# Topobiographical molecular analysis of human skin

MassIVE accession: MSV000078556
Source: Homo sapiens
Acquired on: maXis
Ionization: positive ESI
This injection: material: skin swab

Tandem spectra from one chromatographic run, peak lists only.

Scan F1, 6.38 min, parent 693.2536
379.1520 <100>; 337.0993 <63>; 380.1514 <26>;
691.3796 <18>; 381.1578 <15>; 449.1183 <12>;
365.1353 <11>; 355.2108 <11>; 167.1105 <10>;
218.1099 <10>; 349.1813 <10>; 657.3923 <10>;
299.1715 <10>; 349.2556 <10>; 373.2131 <10>;
530.3997 <10>; 689.5911 <10>; 189.1313 <9>

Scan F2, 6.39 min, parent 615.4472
319.2231 <100>; 320.2261 <19>; 337.1064 <14>;
379.1525 <14>; 321.2327 <13>; 177.1143 <11>;
612.4651 <8>; 378.2115 <7>; 613.4843 <6>;
338.1091 <5>; 415.2493 <5>; 435.2742 <5>;
613.3338 <4>; 335.1812 <4>; 121.0681 <4>;
187.1488 <4>; 358.6704 <4>; 613.3706 <4>

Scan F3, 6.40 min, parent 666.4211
184.0728 <100>; 124.9996 <14>; 185.0752 <8>

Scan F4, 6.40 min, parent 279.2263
149.0220 <100>; 153.1266 <96>; 279.2304 <55>;
261.2203 <46>; 123.1144 <31>; 135.1183 <28>;
233.2255 <25>; 109.1029 <21>; 121.1019 <21>;
251.2379 <18>; 154.1318 <17>; 150.0256 <17>;
262.2211 <16>; 135.0825 <16>; 277.1989 <15>;
105.0697 <14>; 151.1488 <13>; 234.2313 <13>

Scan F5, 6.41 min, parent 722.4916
379.1507 <100>; 722.5013 <74>; 365.1363 <40>;
184.0715 <32>; 380.1512 <28>; 705.4720 <14>;
720.4772 <11>; 185.0773 <7>; 487.2927 <7>;
563.3604 <7>; 719.4454 <7>; 535.3193 <7>;
250.1900 <7>; 335.2648 <7>; 221.1388 <6>;
369.2256 <6>; 720.4306 <6>; 719.3705 <6>

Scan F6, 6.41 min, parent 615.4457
319.2231 <100>; 320.2256 <28>; 379.1477 <20>;
337.1035 <16>; 612.4630 <7>; 431.3508 <7>;
613.4777 <6>; 177.1172 <6>; 415.2453 <6>;
613.3372 <5>; 380.1532 <5>; 597.4603 <5>;
595.4399 <5>; 252.1751 <5>; 195.1194 <5>;
243.1737 <5>; 373.2248 <5>; 389.2995 <5>

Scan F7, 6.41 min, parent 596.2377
163.0743 <100>; 149.0587 <82>; 193.0857 <40>;
341.0977 <40>; 105.0326 <37>; 164.0799 <26>;
319.2245 <18>; 342.1019 <16>; 369.1356 <15>;
399.1428 <14>; 150.0636 <13>; 221.1196 <10>;
370.1311 <8>; 400.1378 <8>; 106.0365 <7>;
177.1097 <6>; 355.1921 <6>; 194.0885 <5>

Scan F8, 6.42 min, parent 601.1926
365.1346 <100>; 422.3605 <65>; 261.1091 <37>;
105.0336 <30>; 319.2177 <25>; 221.1342 <24>;
366.1346 <23>; 164.0788 <19>; 440.3647 <18>;
584.4079 <18>; 177.1116 <16>; 593.9183 <15>;
599.3470 <15>; 598.3866 <15>; 233.0758 <14>;
94.0642 <14>; 379.1465 <14>; 138.0900 <14>

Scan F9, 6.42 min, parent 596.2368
163.0742 <100>; 149.0588 <85>; 105.0338 <46>;
193.0833 <40>; 341.1019 <32>; 342.1031 <11>;
369.1319 <11>; 399.1460 <9>; 150.0613 <8>;
594.3324 <7>; 370.1298 <7>; 343.1078 <7>;
164.0769 <7>; 319.2233 <6>; 509.2735 <6>;
133.1095 <6>; 221.1187 <6>; 142.0444 <5>

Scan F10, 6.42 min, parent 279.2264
149.0232 <100>; 279.2287 <17>; 121.0278 <12>;
153.1277 <11>; 107.0852 <8>; 150.0280 <8>;
277.2014 <8>; 241.1441 <7>; 121.1021 <7>;
125.0978 <7>; 147.1194 <6>; 251.2363 <6>;
109.1017 <5>; 187.0781 <5>; 236.1380 <5>;
248.0593 <5>; 261.1859 <5>; 263.2431 <5>

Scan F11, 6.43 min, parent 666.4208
666.4304 <100>; 184.0728 <97>; 663.4637 <22>;
664.4731 <21>; 659.9489 <14>; 365.1350 <13>;
664.4282 <13>; 125.0000 <13>; 163.0770 <10>;
660.4554 <10>; 379.1469 <9>; 221.1389 <9>;
185.0737 <8>; 655.4136 <8>; 98.9829 <7>;
593.8113 <7>; 663.3767 <7>; 164.0203 <7>

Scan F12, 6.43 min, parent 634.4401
617.4258 <100>; 337.1043 <77>; 618.4238 <36>;
291.2312 <20>; 177.1136 <20>; 453.3745 <19>;
631.4351 <19>; 247.2041 <18>; 283.1305 <18>;
455.3674 <18>; 320.2137 <16>; 277.1806 <15>;
453.3353 <15>; 472.3589 <15>; 473.3569 <15>;
309.1924 <14>; 374.1780 <12>; 169.1005 <12>

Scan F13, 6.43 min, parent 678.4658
365.1345 <100>; 337.1034 <34>; 366.1390 <15>;
661.4496 <11>; 338.1064 <9>; 367.1470 <6>;
184.0738 <4>; 676.4521 <4>

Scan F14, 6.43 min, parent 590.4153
590.4241 <100>; 573.3979 <51>; 574.4038 <16>;
291.2308 <10>; 447.2597 <9>; 133.0848 <9>;
147.0791 <9>; 177.1132 <6>; 319.2263 <6>;
172.9930 <6>; 247.2043 <5>; 587.3647 <5>;
189.0493 <5>; 575.4025 <5>; 189.1314 <5>;
124.0858 <4>; 391.7197 <4>; 243.1830 <4>

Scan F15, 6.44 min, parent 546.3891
529.3712 <100>; 403.2299 <37>; 530.3760 <37>;
291.2288 <31>; 337.0978 <19>; 165.0914 <15>;
193.1195 <15>; 149.0574 <14>; 119.0851 <14>;
173.0967 <14>; 227.1280 <12>; 531.3770 <12>;
335.2597 <12>; 508.3670 <12>; 185.1389 <11>;
247.2058 <10>; 318.2210 <10>; 273.2176 <10>

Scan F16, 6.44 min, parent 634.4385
337.1035 <100>; 617.4242 <70>; 618.4240 <56>;
455.3531 <48>; 454.3540 <43>; 365.1358 <31>;
292.2044 <30>; 121.1009 <29>; 163.1090 <28>;
470.3828 <28>; 309.1855 <27>; 438.3616 <25>;
517.3221 <24>; 109.0300 <23>; 143.0842 <23>;
384.2377 <23>; 175.1012 <23>; 335.1739 <23>

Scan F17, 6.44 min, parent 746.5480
744.5452 <100>; 729.5322 <34>; 726.4521 <30>;
727.4444 <30>; 133.0829 <29>; 315.2877 <26>;
730.5434 <25>; 177.0884 <24>; 213.1074 <24>;
265.1611 <24>; 677.4390 <24>; 221.1389 <23>;
455.3653 <23>; 353.2250 <21>; 743.4279 <21>;
728.4293 <21>; 445.5086 <20>; 236.1380 <19>

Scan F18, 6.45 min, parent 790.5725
788.5768 <100>; 125.0978 <59>; 133.1003 <58>;
365.1341 <47>; 271.2611 <46>; 447.2896 <41>;
465.3470 <38>; 157.0306 <37>; 175.1413 <37>;
491.7399 <37>; 771.4776 <37>; 774.5580 <37>;
203.1118 <36>; 775.4400 <36>; 787.3972 <36>;
679.4172 <34>; 775.5801 <34>; 105.0724 <33>

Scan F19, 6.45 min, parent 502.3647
485.3455 <100>; 502.3703 <61>; 359.2049 <47>;
133.0839 <27>; 486.3542 <23>; 291.2325 <19>;
487.3584 <14>; 105.0718 <13>; 261.1088 <12>;
221.1389 <12>; 305.1669 <12>; 360.2070 <12>;
407.3461 <11>; 483.3225 <11>; 443.2328 <10>;
163.0737 <9>; 402.1967 <8>; 215.1429 <8>

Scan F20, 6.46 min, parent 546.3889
529.3721 <100>; 530.3747 <42>; 403.2317 <24>;
404.2381 <20>; 133.0863 <17>; 291.2297 <13>;
543.3594 <11>; 131.0713 <10>; 247.2056 <10>;
335.2608 <9>; 153.0894 <8>; 210.1131 <8>;
317.2463 <8>; 245.1340 <7>; 92.0600 <7>;
214.1108 <7>; 221.1392 <7>; 373.2844 <6>

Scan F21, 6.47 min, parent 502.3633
485.3459 <100>; 407.3382 <67>; 502.3706 <64>;
359.2048 <58>; 486.3444 <42>; 291.2279 <26>;
360.2096 <23>; 271.1544 <16>; 133.0872 <15>;
487.3502 <15>; 209.1152 <13>; 131.0850 <12>;
121.0615 <12>; 135.0770 <10>; 425.3117 <10>;
161.0673 <10>; 305.1720 <9>; 440.1552 <9>

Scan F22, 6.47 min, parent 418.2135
163.0748 <100>; 105.0327 <34>; 164.0784 <14>;
221.1176 <7>; 272.1626 <7>; 177.1122 <6>;
133.0856 <5>; 400.3051 <5>; 166.0867 <5>

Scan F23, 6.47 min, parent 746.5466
483.3656 <100>; 744.5422 <81>; 729.5379 <68>;
484.3683 <43>; 354.2000 <41>; 547.3245 <41>;
743.4254 <35>; 189.1235 <31>; 175.1492 <30>;
711.4260 <29>; 730.5330 <29>; 179.1315 <28>;
243.2047 <28>; 274.1866 <28>; 335.1844 <28>;
486.3190 <27>; 603.2670 <27>; 731.5342 <27>

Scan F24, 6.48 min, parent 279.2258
149.0223 <100>; 233.2254 <37>; 135.1165 <18>;
163.1460 <14>; 243.2155 <14>; 167.1426 <13>;
121.0997 <13>; 107.0853 <12>; 149.1325 <11>;
261.2202 <11>; 165.1590 <10>; 175.1519 <10>;
121.0263 <10>; 250.1430 <7>; 109.0985 <7>;
119.0835 <7>; 150.0277 <7>; 264.1472 <7>

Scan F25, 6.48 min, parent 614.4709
319.2234 <100>; 597.4569 <45>; 612.4637 <41>;
320.2278 <37>; 598.4609 <29>; 337.1052 <24>;
416.2576 <14>; 595.4431 <14>; 309.1945 <13>;
133.0858 <13>; 415.3487 <12>; 582.8841 <11>;
516.3190 <10>; 595.3702 <10>; 265.1658 <10>;
327.1998 <10>; 553.4338 <9>; 133.0637 <9>

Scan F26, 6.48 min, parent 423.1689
420.2826 <100>; 301.1421 <91>; 421.2789 <57>;
407.3289 <39>; 414.2192 <38>; 203.1374 <36>;
289.1776 <36>; 377.1994 <36>; 125.1356 <35>;
243.2110 <35>; 261.2118 <35>; 385.1917 <35>;
109.0632 <33>; 165.0826 <33>; 183.1022 <33>;
255.0025 <33>; 318.1963 <33>; 352.6864 <33>

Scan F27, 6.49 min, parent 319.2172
105.0337 <100>; 266.2647 <82>; 112.0799 <79>;
171.0998 <74>; 269.0143 <71>; 317.1949 <71>;
127.0332 <68>; 216.9284 <68>; 129.0670 <65>;
150.0606 <65>; 163.0745 <65>; 246.2248 <65>;
279.1824 <65>; 151.0620 <59>; 267.0244 <59>

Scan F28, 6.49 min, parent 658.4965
365.1356 <100>; 656.4896 <73>; 642.4840 <30>;
641.4825 <28>; 295.6917 <22>; 459.2768 <19>;
241.1505 <18>; 639.4455 <17>; 163.0735 <15>;
643.4897 <15>; 471.3407 <14>; 129.0941 <14>;
453.3297 <13>; 460.2746 <13>; 167.1132 <13>;
621.3997 <13>; 655.3538 <13>; 96.0842 <12>

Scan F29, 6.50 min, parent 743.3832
483.3673 <100>; 484.3683 <35>; 125.0945 <7>;
485.3710 <7>; 725.3900 <4>

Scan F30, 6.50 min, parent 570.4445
553.4271 <100>; 568.4409 <50>; 554.4380 <44>;
133.0868 <38>; 551.4172 <27>; 371.2285 <23>;
221.1381 <22>; 177.1119 <16>; 480.7989 <14>;
125.1311 <13>; 265.1660 <13>; 555.4386 <12>;
315.2971 <12>; 552.4130 <12>; 239.1446 <11>;
250.1523 <11>; 313.2716 <10>; 327.2020 <10>

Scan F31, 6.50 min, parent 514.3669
505.8631 <100>; 506.3650 <43>; 508.8406 <35>;
508.3432 <35>; 512.3248 <33>; 133.0860 <23>;
245.1357 <18>; 509.3192 <18>; 406.2447 <17>;
414.7630 <17>; 511.3598 <17>; 177.1136 <16>;
295.6890 <15>; 512.8212 <14>; 497.3435 <13>;
497.8503 <12>; 512.4031 <12>; 417.2325 <12>

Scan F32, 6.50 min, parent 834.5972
817.5862 <100>; 125.0965 <49>; 133.0821 <39>;
397.2344 <39>; 832.5858 <37>; 139.0300 <31>;
107.0832 <28>; 235.2132 <28>; 447.2560 <28>;
461.2901 <28>; 560.3397 <28>; 629.4056 <28>;
686.8793 <28>; 131.0690 <27>; 242.1641 <27>;
543.2194 <27>; 749.8769 <27>; 818.5946 <27>

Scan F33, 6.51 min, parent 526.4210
509.4039 <100>; 327.2019 <38>; 510.4082 <30>;
133.0858 <30>; 507.3739 <25>; 177.1109 <21>;
524.4146 <21>; 221.1405 <18>; 227.1270 <18>;
315.2896 <12>; 428.2637 <11>; 245.1351 <11>;
265.1586 <10>; 247.1427 <10>; 511.4130 <10>;
328.2085 <9>; 271.2626 <9>; 508.3937 <9>

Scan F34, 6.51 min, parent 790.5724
773.5585 <100>; 774.5598 <56>; 787.4557 <24>;
177.1101 <23>; 227.1633 <20>; 591.3542 <20>;
441.2716 <18>; 787.4948 <18>; 545.3297 <17>;
775.5660 <17>; 133.0806 <16>; 359.2203 <15>;
471.7722 <15>; 141.0509 <15>; 156.0878 <15>;
113.1347 <14>; 137.0561 <14>; 311.1904 <14>

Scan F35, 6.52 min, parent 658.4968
656.4944 <100>; 642.4867 <70>; 641.4823 <66>;
365.1348 <57>; 133.0864 <50>; 621.4056 <38>;
271.2656 <36>; 639.4609 <34>; 569.3611 <32>;
177.1111 <30>; 655.3726 <28>; 641.3995 <24>;
327.2036 <23>; 615.9165 <23>; 622.4220 <22>;
125.1311 <21>; 265.1657 <21>; 415.2879 <21>

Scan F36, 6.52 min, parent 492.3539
483.8509 <100>; 486.3255 <51>; 484.3483 <44>;
490.3102 <34>; 484.8498 <29>; 486.8291 <24>;
133.0845 <20>; 384.2341 <13>; 490.3713 <13>;
296.1942 <10>; 219.1199 <10>; 490.8201 <10>;
271.2644 <10>; 395.2278 <10>; 487.3308 <10>;
485.8586 <9>; 317.6963 <9>; 392.7586 <9>

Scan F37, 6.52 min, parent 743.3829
483.3667 <100>; 484.3683 <30>; 729.5292 <17>;
730.5344 <9>; 133.0865 <7>; 485.3719 <7>;
741.4697 <7>; 177.1118 <6>; 125.0955 <5>;
725.3865 <4>; 503.2905 <4>

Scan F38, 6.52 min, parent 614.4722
614.4802 <100>; 597.4550 <39>; 612.4649 <17>;
598.4576 <11>; 415.2522 <8>; 337.1082 <7>;
177.1125 <7>; 265.1607 <7>; 315.2835 <6>;
599.4652 <6>; 595.4352 <6>; 221.1387 <5>;
133.0850 <5>; 582.3737 <5>; 309.1902 <4>;
553.4364 <4>; 327.1960 <4>; 596.4495 <3>

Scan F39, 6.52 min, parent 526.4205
509.4039 <100>; 327.1986 <48>; 133.0854 <48>;
507.3831 <43>; 524.4130 <39>; 510.4081 <35>;
227.1271 <30>; 508.3944 <23>; 177.1104 <17>;
315.2869 <16>; 337.2674 <15>; 222.1415 <14>;
494.3050 <12>; 209.1199 <11>; 221.1391 <11>;
510.3457 <11>; 328.2014 <10>; 271.2827 <10>

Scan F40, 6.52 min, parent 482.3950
465.3781 <100>; 133.0852 <50>; 283.1733 <43>;
177.1109 <39>; 463.3619 <37>; 221.1359 <26>;
466.3759 <23>; 199.1234 <14>; 309.0861 <14>;
155.0958 <12>; 467.3820 <11>; 480.3860 <11>;
325.2820 <10>; 113.1283 <10>; 177.1481 <10>;
265.1617 <10>; 384.2318 <10>; 315.2791 <9>

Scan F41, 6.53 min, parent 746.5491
483.3688 <100>; 729.5344 <92>; 484.3712 <50>;
730.5433 <37>; 133.0843 <37>; 221.1379 <30>;
177.1098 <30>; 107.0873 <18>; 178.1164 <17>;
227.1269 <17>; 685.5057 <17>; 117.0876 <17>;
223.1539 <17>; 315.2899 <17>; 709.4471 <16>;
265.1648 <15>; 591.3445 <15>; 744.5471 <15>

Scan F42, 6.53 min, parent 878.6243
861.6106 <100>; 862.6174 <80>; 177.1113 <33>;
133.0834 <30>; 876.5516 <25>; 587.2166 <24>;
240.1818 <23>; 293.1806 <21>; 447.3737 <21>;
315.2792 <20>; 116.0675 <20>; 117.0936 <20>;
297.2388 <20>; 368.2102 <20>; 505.0328 <19>;
582.8309 <19>; 132.0884 <18>; 227.1228 <18>

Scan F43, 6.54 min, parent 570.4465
553.4301 <100>; 554.4316 <43>; 371.2282 <31>;
177.1103 <18>; 315.2870 <16>; 551.4159 <16>;
221.1388 <15>; 111.1158 <14>; 568.4452 <14>;
309.1959 <14>; 222.1413 <13>; 552.4111 <11>;
265.1681 <10>; 447.3682 <10>; 353.2157 <10>;
555.3498 <9>; 555.4323 <8>; 133.0845 <8>

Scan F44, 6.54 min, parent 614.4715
597.4543 <100>; 612.4624 <53>; 177.1126 <40>;
265.1609 <30>; 133.0850 <29>; 221.1388 <21>;
337.1065 <19>; 415.2543 <15>; 595.4291 <15>;
271.2637 <14>; 309.1902 <14>; 582.8693 <14>;
241.1380 <13>; 596.4369 <13>; 598.4607 <13>;
604.3710 <13>; 301.1419 <13>; 315.2888 <13>

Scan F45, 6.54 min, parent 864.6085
847.6022 <100>; 133.0854 <74>; 862.6203 <54>;
795.5464 <46>; 309.1896 <42>; 247.1114 <38>;
848.6051 <38>; 861.6372 <37>; 284.1316 <34>;
533.3160 <32>; 274.1799 <29>; 354.1995 <28>;
461.3669 <28>; 703.3591 <28>; 204.1104 <27>;
265.1659 <27>; 301.0971 <27>; 353.1157 <27>

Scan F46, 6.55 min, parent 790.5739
773.5626 <100>; 774.5635 <43>; 177.1111 <37>;
133.0829 <32>; 117.0871 <16>; 309.1915 <16>;
788.5829 <15>; 775.5641 <14>; 397.2393 <12>;
485.2856 <12>; 125.0955 <12>; 221.1393 <12>;
265.1602 <11>; 281.1434 <10>; 441.2635 <10>;
685.5145 <9>; 787.4891 <9>; 266.1651 <9>

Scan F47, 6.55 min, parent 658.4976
641.4818 <100>; 642.4858 <63>; 482.3799 <28>;
459.2783 <25>; 133.0852 <23>; 451.3137 <18>;
177.1132 <18>; 656.4927 <17>; 639.4224 <15>;
221.1352 <15>; 271.2621 <13>; 265.1625 <13>;
598.4614 <13>; 365.1300 <13>; 460.2801 <13>;
644.4558 <13>; 500.3875 <12>; 109.0991 <11>

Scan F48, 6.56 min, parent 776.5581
759.5416 <100>; 177.1124 <62>; 773.5634 <57>;
221.1391 <46>; 591.3565 <35>; 760.5519 <33>;
774.5638 <33>; 265.1633 <27>; 117.0888 <24>;
301.2745 <22>; 133.0860 <22>; 309.1897 <21>;
353.2149 <21>; 327.1974 <21>; 239.1486 <19>;
213.2224 <17>; 91.0536 <16>; 315.2875 <16>

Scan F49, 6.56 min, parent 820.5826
804.5659 <100>; 169.1910 <82>; 818.5908 <77>;
803.5629 <72>; 177.1134 <67>; 817.5969 <52>;
175.0947 <49>; 817.4547 <48>; 309.1908 <46>;
133.0849 <45>; 283.2542 <45>; 301.2712 <45>;
107.0852 <44>; 818.4625 <44>; 365.1340 <40>;
117.0893 <34>; 218.0923 <34>; 532.3705 <34>

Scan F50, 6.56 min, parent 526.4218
509.4025 <100>; 526.4290 <81>; 327.1993 <51>;
510.4059 <46>; 221.1380 <24>; 177.1119 <22>;
315.2890 <21>; 133.0854 <18>; 227.1283 <16>;
507.3730 <16>; 245.1367 <15>; 509.3464 <14>;
524.4136 <14>; 309.1871 <13>; 265.1631 <13>;
271.2652 <12>; 105.0687 <12>; 239.1476 <11>

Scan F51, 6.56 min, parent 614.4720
597.4551 <100>; 415.2547 <33>; 133.0858 <26>;
612.4642 <22>; 265.1636 <21>; 598.4579 <21>;
271.2585 <17>; 315.2892 <17>; 177.1128 <16>;
337.1019 <15>; 221.1371 <11>; 183.2123 <10>;
371.2258 <10>; 425.3391 <9>; 316.2923 <9>;
125.1289 <9>; 245.0716 <9>; 612.9133 <9>

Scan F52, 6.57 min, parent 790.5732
773.5599 <100>; 774.5648 <48>; 221.1351 <26>;
133.0897 <19>; 775.5632 <18>; 315.2883 <18>;
397.2400 <15>; 161.1178 <15>; 265.1660 <15>;
787.5282 <14>; 178.1217 <13>; 407.1681 <13>;
476.9033 <13>; 449.3017 <12>; 591.3699 <12>;
117.0916 <12>; 236.1532 <12>; 275.2067 <12>

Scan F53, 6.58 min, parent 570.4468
553.4298 <100>; 554.4343 <28>; 371.2276 <24>;
221.1381 <14>; 133.0855 <13>; 315.2845 <12>;
177.1122 <11>; 555.4311 <7>; 265.1631 <7>;
309.1921 <7>; 551.4136 <5>; 243.1511 <5>;
327.1999 <5>; 509.4049 <4>; 538.8459 <4>;
199.1280 <4>

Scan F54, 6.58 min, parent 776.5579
773.5574 <100>; 774.5597 <64>; 267.1867 <31>;
133.0847 <30>; 315.2906 <30>; 591.3650 <29>;
707.4992 <23>; 184.0718 <22>; 739.3465 <20>;
219.1271 <19>; 614.3780 <19>; 759.5560 <19>;
117.0656 <18>; 163.1156 <18>; 221.1409 <18>;
366.2176 <18>; 382.6827 <18>; 393.2597 <18>

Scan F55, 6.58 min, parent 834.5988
817.5883 <100>; 818.5902 <83>; 133.0873 <65>;
315.2884 <40>; 831.5254 <38>; 177.1114 <37>;
221.0354 <36>; 365.1358 <36>; 488.2499 <36>;
635.3837 <36>; 704.5829 <36>; 191.1106 <35>;
117.0957 <33>; 507.4260 <33>; 605.3586 <33>;
629.3257 <33>; 819.5510 <33>; 107.0934 <32>

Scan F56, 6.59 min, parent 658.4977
641.4816 <100>; 642.4855 <32>; 459.2782 <16>;
133.0853 <15>; 271.2626 <13>; 315.2857 <11>;
309.1917 <10>; 265.1646 <10>; 221.1372 <9>;
177.1126 <8>; 460.2815 <7>; 469.3232 <6>;
643.4805 <6>; 562.3995 <6>; 353.2154 <5>;
131.0702 <5>; 403.3481 <5>; 415.2516 <5>

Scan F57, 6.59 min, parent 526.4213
509.4039 <100>; 510.4063 <38>; 327.1997 <27>;
177.1118 <19>; 133.0854 <17>; 221.1367 <12>;
328.2045 <8>; 265.1640 <7>; 511.4077 <5>;
309.1901 <5>; 127.1468 <4>; 271.2596 <4>;
428.2632 <4>

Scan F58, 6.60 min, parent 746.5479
729.5334 <100>; 730.5374 <23>; 133.0831 <15>;
177.1136 <15>; 315.2864 <10>; 731.5425 <10>;
221.1393 <8>; 547.3353 <8>; 744.5416 <8>;
397.2421 <7>; 265.1624 <7>; 353.2074 <7>;
475.2505 <6>; 597.4376 <6>; 233.0694 <6>;
555.3363 <6>; 558.6042 <6>; 488.8870 <5>

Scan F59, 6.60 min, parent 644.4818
627.4664 <100>; 628.4705 <33>; 177.1112 <24>;
221.1386 <18>; 133.0860 <14>; 642.4857 <13>;
459.2758 <13>; 641.4836 <12>; 257.2473 <11>;
365.1349 <10>; 265.1641 <9>; 301.2709 <8>;
309.1865 <8>; 546.8478 <6>; 161.1202 <5>;
117.0886 <5>; 316.2870 <5>; 415.2566 <4>

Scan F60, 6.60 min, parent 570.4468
553.4305 <100>; 371.2272 <31>; 554.4332 <31>;
177.1128 <14>; 221.1362 <12>; 133.0858 <11>;
538.3336 <9>; 315.2862 <8>; 555.4355 <8>;
327.1966 <7>; 295.6914 <6>; 538.8417 <5>;
265.1665 <5>; 283.1739 <5>; 183.2108 <5>;
567.3420 <4>; 271.2596 <4>; 372.2297 <4>

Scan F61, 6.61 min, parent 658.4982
641.4811 <100>; 642.4828 <41>; 459.2794 <20>;
133.0845 <18>; 177.1108 <15>; 221.1389 <13>;
315.2901 <11>; 271.2610 <10>; 309.1949 <10>;
643.4886 <7>; 656.4944 <6>; 135.1009 <6>;
265.1630 <6>; 597.4485 <5>; 272.2686 <5>;
353.2142 <5>; 561.3923 <5>; 183.2084 <5>

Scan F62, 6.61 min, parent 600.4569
583.4395 <100>; 584.4406 <24>; 133.0849 <18>;
257.2460 <18>; 177.1104 <12>; 221.1372 <12>;
415.2519 <10>; 301.2714 <9>; 585.4446 <7>;
597.4539 <7>; 416.2543 <6>; 309.1932 <6>;
265.1641 <6>; 539.4182 <5>; 365.1323 <5>

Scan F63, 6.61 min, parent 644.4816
627.4665 <100>; 133.0849 <55>; 177.1118 <46>;
641.4802 <42>; 429.3701 <40>; 628.4667 <37>;
459.2803 <35>; 365.1351 <30>; 221.1381 <25>;
117.0891 <22>; 315.2853 <20>; 265.1631 <19>;
642.4876 <19>; 637.9334 <17>; 199.1192 <16>;
257.2468 <16>; 271.2630 <15>; 411.3630 <14>

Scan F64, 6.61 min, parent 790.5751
773.5636 <100>; 774.5672 <40>; 133.0851 <27>;
775.5719 <19>; 271.2641 <16>; 397.2483 <15>;
221.1370 <14>; 315.2816 <11>; 449.3001 <11>;
177.1124 <10>; 211.1516 <9>; 591.3505 <8>;
757.5120 <8>; 353.2100 <8>; 449.8914 <8>;
475.8440 <8>; 536.2764 <8>; 290.1719 <8>

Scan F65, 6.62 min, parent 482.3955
465.3752 <100>; 283.1731 <49>; 133.0855 <40>;
177.1132 <36>; 482.4011 <33>; 466.3830 <23>;
384.2292 <17>; 221.1372 <14>; 199.1214 <12>;
271.2618 <11>; 227.2376 <10>; 243.1514 <9>;
467.3829 <9>; 284.1780 <7>; 134.0911 <6>;
353.2286 <6>; 183.2095 <6>; 155.0962 <5>

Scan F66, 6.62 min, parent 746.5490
729.5359 <100>; 730.5375 <67>; 133.0841 <44>;
177.1115 <32>; 649.4459 <25>; 731.5346 <19>;
309.1883 <16>; 283.1786 <15>; 732.5518 <15>;
310.1865 <11>; 183.2112 <11>; 161.1170 <10>;
271.2586 <10>; 650.4435 <10>; 685.5138 <9>;
686.5034 <9>; 146.0914 <9>; 219.1239 <9>

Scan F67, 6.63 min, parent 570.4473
553.4301 <100>; 554.4342 <32>; 371.2266 <27>;
133.0846 <17>; 221.1365 <11>; 177.1117 <10>;
555.4370 <9>; 315.2874 <7>; 265.1642 <7>;
271.2605 <6>; 372.2289 <5>; 327.2009 <4>

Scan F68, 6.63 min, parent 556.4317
539.4136 <100>; 540.4193 <32>; 371.2262 <21>;
177.1126 <17>; 301.2719 <16>; 133.0853 <13>;
257.2473 <11>; 221.1368 <10>; 553.4266 <9>;
265.1617 <8>; 495.3820 <6>; 213.2220 <6>;
372.2286 <5>; 178.1139 <5>; 309.1906 <5>;
163.0754 <5>; 554.4332 <4>

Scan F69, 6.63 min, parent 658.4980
641.4822 <100>; 642.4843 <73>; 177.1121 <32>;
459.2761 <21>; 221.1396 <19>; 133.0859 <17>;
315.2868 <12>; 468.3115 <11>; 265.1628 <9>;
309.1906 <9>; 415.2619 <9>; 365.1346 <8>;
397.2450 <8>; 460.2835 <7>; 643.4877 <7>;
656.4135 <6>; 271.2617 <6>; 623.4749 <6>

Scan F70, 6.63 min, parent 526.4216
509.4034 <100>; 510.4057 <30>; 327.2006 <28>;
177.1117 <13>; 133.0860 <11>; 221.1381 <10>;
315.2866 <8>; 511.4107 <7>; 328.2049 <7>;
283.1759 <6>; 309.1872 <4>

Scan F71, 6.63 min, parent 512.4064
495.3874 <100>; 496.3917 <28>; 327.2004 <22>;
133.0847 <19>; 301.2701 <12>; 177.1116 <11>;
257.2459 <10>; 221.1366 <9>; 199.1236 <5>;
505.8593 <5>; 283.1725 <5>

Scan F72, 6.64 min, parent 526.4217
509.4042 <100>; 327.2021 <32>; 510.4067 <26>;
133.0853 <14>; 177.1107 <10>; 271.2624 <5>;
315.2884 <5>; 328.2046 <5>; 221.1379 <5>;
511.4060 <5>

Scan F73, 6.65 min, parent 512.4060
495.3867 <100>; 327.2008 <29>; 496.3912 <27>;
133.0849 <26>; 177.1116 <25>; 221.1381 <14>;
257.2462 <12>; 509.4049 <11>; 301.2732 <9>;
407.3341 <6>; 497.3913 <6>; 328.2032 <6>;
265.1625 <5>; 283.1735 <5>; 243.1527 <5>;
239.1490 <4>; 309.1913 <4>; 169.1947 <4>

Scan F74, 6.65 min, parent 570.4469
553.4294 <100>; 371.2260 <41>; 554.4323 <38>;
133.0851 <14>; 177.1118 <13>; 315.2874 <11>;
271.2612 <9>; 221.1379 <9>; 309.1899 <8>;
265.1639 <6>; 283.1715 <6>; 372.2260 <5>;
373.2353 <5>; 555.4407 <5>
